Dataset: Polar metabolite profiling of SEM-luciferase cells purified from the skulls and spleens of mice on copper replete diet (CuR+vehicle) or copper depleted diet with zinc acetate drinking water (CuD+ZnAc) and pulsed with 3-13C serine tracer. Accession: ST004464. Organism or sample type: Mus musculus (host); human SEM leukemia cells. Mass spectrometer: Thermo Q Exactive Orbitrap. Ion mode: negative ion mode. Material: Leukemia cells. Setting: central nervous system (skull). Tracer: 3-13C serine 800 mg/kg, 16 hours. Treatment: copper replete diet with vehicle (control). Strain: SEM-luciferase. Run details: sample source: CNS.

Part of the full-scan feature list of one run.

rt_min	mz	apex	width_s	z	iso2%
1.93	349.979	9.6e5	10	-	-
1.93	350.018	9.5e5	29	-	-
1.93	226.007	7.7e5	29	-	-
1.93	226.030	5.1e5	8	-	-
1.93	290.992	4.7e5	29	-	-
1.93	229.181	4.4e5	15	-	-
1.93	313.240	3.8e5	24	-	-
1.93	332.976	3.5e5	11	-	-
1.93	338.108	3.5e5	30	-	-
1.93	352.324	3.3e5	154	-	-
1.93	378.807	2.8e5	13	-	-
1.95	289.981	2.8e6	29	1	-
1.95	584.360	1.4e6	23	1	-
1.95	456.975	1.2e6	15	-	-
1.95	458.971	8.6e5	7	-	-
1.95	249.150	7.8e5	32	-	-
1.95	213.187	6.9e5	32	-	-
1.95	383.010	6.6e5	18	-	-
1.95	352.983	6.0e5	10	-	-
1.95	199.135	5.8e5	30	-	-
1.95	241.182	5.6e5	18	-	-
1.95	867.565	5.4e5	32	-	-
1.95	738.513	5.4e5	42	-	-
1.95	179.018	5.2e5	28	-	-
1.95	243.197	4.9e5	24	-	-
1.95	409.986	4.8e5	26	-	-
1.95	257.991	4.5e5	32	-	-
1.95	329.235	4.4e5	8	-	-
1.95	423.045	4.4e5	26	-	-
1.95	893.580	4.3e5	48	-	-
1.95	376.253	3.6e5	14	-	-
1.95	271.192	3.1e5	11	-	-
1.95	536.506	2.9e5	16	-	-
1.97	498.291	1.2e6	17	1	-
1.97	185.155	8.7e5	18	-	-
1.97	503.975	5.0e5	18	-	-
1.97	191.020	3.4e5	11	-	-
1.97	379.205	3.4e5	15	-	-
1.97	350.308	3.3e5	9	-	-
1.97	251.484	2.9e5	13	-	-
1.97	604.328	2.4e5	8	-	-
1.99	313.166	7.1e5	93	-	-
1.99	480.311	4.6e5	26	-	-
1.99	464.317	4.3e5	17	-	-
1.99	154.015	3.2e5	14	-	-
1.99	551.958	3.2e5	19	-	-
1.99	225.114	2.7e5	10	-	-
1.99	505.972	2.3e5	7	-	-
2.01	258.008	3.4e6	25	1	-
2.01	171.140	3.0e6	22	-	-
2.01	210.041	1.3e6	28	-	-
2.01	582.344	5.5e5	14	-	-
2.01	285.208	5.1e5	33	-	-
2.01	311.224	4.4e5	9	-	-
2.01	215.166	4.0e5	25	-	-
2.01	437.269	2.8e5	11	-	-
2.01	525.666	2.7e5	8	-	-
2.03	448.309	1.0e6	14	-	-
2.03	219.176	9.5e5	29	-	-
2.03	413.066	6.9e5	9	-	-
2.03	240.034	6.0e5	26	-	-
2.03	354.963	5.0e5	11	-	-
2.03	177.093	4.7e5	15	-	-
2.03	293.140	4.0e5	44	-	-
2.03	591.946	3.3e5	9	-	-
2.03	251.166	2.2e5	13	-	-
2.05	457.055	2.7e6	10	1	-
2.05	212.013	2.0e6	9	-	-
2.05	221.083	1.6e6	38	-	-
2.05	556.329	1.4e6	20	1	-
2.05	269.213	1.1e6	37	-	-
2.05	243.034	8.9e5	13	-	-
2.05	233.155	7.2e5	26	-	-
2.05	213.150	6.2e5	24	-	-
2.05	187.135	5.5e5	30	-	-
2.05	366.064	4.2e5	9	-	-
2.05	201.150	3.9e5	22	-	-
2.05	262.065	3.5e5	8	-	-
2.05	225.150	3.4e5	26	-	-
2.05	376.975	3.2e5	11	-	-
2.05	589.346	3.2e5	8	-	-
2.05	315.198	3.0e5	10	-	-
2.05	425.376	2.8e5	11	-	-
2.05	332.986	2.7e5	16	-	-
2.07	646.248	1.9e6	14	-	-
2.07	501.667	1.1e6	15	2	-
2.07	269.132	1.0e6	38	-	-
2.07	211.135	6.9e5	22	-	-
2.07	214.010	6.1e5	13	-	-
2.07	297.172	5.5e5	25	-	-
2.07	768.556	4.0e5	26	-	-
2.07	501.293	3.7e5	11	-	-
2.07	335.224	3.7e5	28	-	-
2.07	389.129	3.5e5	11	-	-
2.07	388.190	3.3e5	11	-	-
2.07	323.121	3.1e5	8	-	-
2.07	258.172	3.0e5	11	-	-
2.07	170.119	2.3e5	6	-	-
2.07	225.187	2.1e5	10	-	-
2.09	515.682	5.6e5	14	2	-
2.09	227.130	4.3e5	18	-	-
2.09	514.674	4.3e5	20	2	-
2.09	201.023	4.0e5	9	-	-
2.09	331.266	2.6e5	8	-	-
2.09	359.173	2.3e5	8	-	-
2.10	185.119	7.9e5	15	-	-
2.10	341.197	5.0e5	68	-	-
2.10	302.061	4.6e5	10	-	-
2.10	545.319	3.4e5	15	-	-
2.10	381.125	3.3e5	7	-	-
2.12	228.161	2.2e6	11	-	-
2.12	423.022	1.2e6	30	-	-
2.12	182.010	9.8e5	31	-	-
2.12	322.619	9.2e5	14	-	-
2.12	423.036	6.4e5	10	-	-
2.12	487.651	4.8e5	14	-	-
2.12	344.538	4.7e5	13	-	-
2.12	167.039	4.5e5	14	-	-
2.12	199.994	4.3e5	7	-	-
2.12	354.205	4.1e5	10	-	-
2.12	375.183	4.0e5	9	-	-
2.12	213.016	4.0e5	9	-	-
2.12	313.176	3.7e5	6	-	-
2.12	229.959	3.2e5	30	-	-
2.12	268.074	2.9e5	5	-	-
2.12	353.217	2.5e5	14	-	-
2.14	165.041	1.9e6	10	-	-
2.14	170.986	1.0e6	7	-	-
2.14	83.025	9.8e5	131	-	-
2.14	346.052	8.4e5	9	-	-
2.14	393.982	7.4e5	10	-	-
2.14	647.251	6.7e5	14	-	-
2.14	237.125	6.5e5	55	-	-
2.14	81.046	6.4e5	122	-	-
2.14	438.103	6.2e5	9	-	-
2.14	297.896	6.1e5	6	-	-
2.14	91.030	5.6e5	59	-	-
2.14	443.039	5.3e5	6	-	-
2.14	257.177	4.5e5	18	-	-
2.14	114.937	4.3e5	68	-	-
2.14	457.267	4.0e5	13	-	-
2.14	188.940	3.9e5	21	-	-
2.14	154.997	3.2e5	17	-	-
2.16	171.103	2.4e6	11	-	-
2.16	197.997	1.6e6	9	-	-
2.16	295.899	1.6e6	8	-	-
2.16	167.005	1.1e6	101	-	-
2.16	438.993	7.8e5	14	-	-
2.16	241.085	6.3e5	14	-	-
2.16	894.591	5.1e5	28	-	-
2.16	413.242	5.0e5	8	-	-
2.16	315.024	4.8e5	11	-	-
2.16	325.167	4.6e5	38	-	-
2.16	145.087	4.5e5	14	-	-
2.16	175.098	4.2e5	10	-	-
2.16	229.145	4.0e5	26	-	-
2.16	312.056	3.5e5	7	-	-
2.16	127.077	3.0e5	16	-	-
2.16	318.986	2.9e5	5	-	-
2.18	254.698	3.6e6	17	3	-
2.18	109.041	1.7e6	10	-	-
2.18	400.122	1.7e6	6	2	-
2.18	214.146	1.0e6	7	-	-
2.18	183.103	1.0e6	8	-	-
2.18	163.077	9.8e5	16	-	-
2.18	344.037	9.4e5	21	-	-
2.18	241.145	7.3e5	13	-	-
2.18	340.189	7.1e5	8	-	-
2.18	201.114	6.9e5	31	-	-
2.18	187.098	6.1e5	41	-	-
2.18	314.952	6.0e5	23	-	-
2.18	199.098	5.7e5	18	-	-
2.18	217.043	4.7e5	8	-	-
2.18	369.214	4.5e5	6	-	-
2.18	382.552	4.2e5	21	-	-
2.18	123.057	4.1e5	18	-	-
2.18	213.114	4.0e5	24	-	-
2.18	204.914	3.1e5	40	-	-
2.18	245.140	3.0e5	14	-	-
2.18	749.537	2.9e5	9	-	-
2.18	167.108	2.3e5	20	-	-
2.20	173.119	1.4e6	13	-	-
2.20	157.087	1.1e6	26	-	-
2.20	236.094	9.5e5	9	-	-
2.20	662.226	6.9e5	7	-	-
2.20	243.161	6.4e5	15	-	-
2.20	512.208	5.6e5	8	-	-
2.20	237.078	4.5e5	23	-	-
2.20	257.140	4.1e5	21	-	-
2.20	172.143	3.9e5	18	-	-
2.20	256.156	3.9e5	7	-	-
2.20	167.018	3.9e5	22	-	-
2.20	228.933	3.6e5	26	-	-
2.20	154.088	3.5e5	10	-	-
2.20	243.124	3.5e5	21	-	-
2.20	71.889	3.4e5	24	-	-
2.22	215.130	4.5e5	25	-	-
2.22	149.061	4.3e5	13	-	-
2.22	187.008	4.1e5	7	-	-
2.22	429.024	3.4e5	15	-	-
